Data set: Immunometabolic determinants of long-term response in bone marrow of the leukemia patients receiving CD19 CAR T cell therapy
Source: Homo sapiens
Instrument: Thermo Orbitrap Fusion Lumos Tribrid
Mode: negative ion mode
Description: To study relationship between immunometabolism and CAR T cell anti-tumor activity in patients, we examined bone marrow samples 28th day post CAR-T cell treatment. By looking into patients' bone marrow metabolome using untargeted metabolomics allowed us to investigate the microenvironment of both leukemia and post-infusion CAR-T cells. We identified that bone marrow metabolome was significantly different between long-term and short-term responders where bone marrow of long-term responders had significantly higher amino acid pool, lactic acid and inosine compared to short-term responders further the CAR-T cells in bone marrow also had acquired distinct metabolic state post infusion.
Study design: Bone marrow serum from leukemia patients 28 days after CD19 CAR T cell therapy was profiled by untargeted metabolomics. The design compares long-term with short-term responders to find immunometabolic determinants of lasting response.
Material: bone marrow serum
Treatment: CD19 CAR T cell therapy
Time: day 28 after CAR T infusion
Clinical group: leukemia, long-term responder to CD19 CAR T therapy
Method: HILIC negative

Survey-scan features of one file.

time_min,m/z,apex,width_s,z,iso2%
2.31,185.082,1.5e5,11,-,-
2.31,215.129,1.4e5,12,-,-
2.31,254.961,1.4e5,13,-,-
2.31,166.015,1.4e5,62,-,-
2.31,269.082,1.4e5,14,-,-
2.31,325.202,1.3e5,23,-,-
2.31,76.970,1.1e5,21,-,-
2.31,295.121,1.1e5,10,-,-
2.31,100.926,1.1e5,58,-,-
2.31,337.236,1.1e5,19,-,-
2.31,178.815,9.8e4,15,-,-
2.31,195.139,9.7e4,6,-,-
2.31,115.015,9.5e4,7,-,-
2.31,273.171,9.5e4,15,-,-
2.31,257.140,9.2e4,15,-,-
2.31,245.140,8.8e4,14,-,-
2.31,142.999,8.5e4,7,-,-
2.31,295.228,8.4e4,8,-,-
2.31,157.037,8.4e4,23,-,-
2.31,183.012,8.1e4,13,-,-
2.31,636.351,8.0e4,12,-,-
2.31,323.169,7.9e4,12,-,-
2.31,201.077,7.2e4,15,-,-
2.31,99.045,7.1e4,48,-,-
2.31,264.940,6.9e4,6,-,-
2.31,271.192,6.7e4,5,-,-
2.32,216.078,1.2e6,22,1,-
2.32,309.171,9.7e5,18,1,7
2.32,246.075,9.3e5,14,2,-
2.32,163.076,8.6e5,14,1,-
2.32,146.025,3.1e5,58,-,-
2.32,291.200,2.9e5,13,-,-
2.32,285.271,2.0e5,14,-,-
2.32,389.182,1.9e5,11,-,-
2.32,175.051,1.7e5,16,-,-
2.32,96.960,1.6e5,18,-,-
2.32,214.145,1.4e5,14,-,-
2.32,299.186,1.2e5,13,-,-
2.32,157.051,1.1e5,14,-,-
2.32,173.082,9.9e4,25,-,-
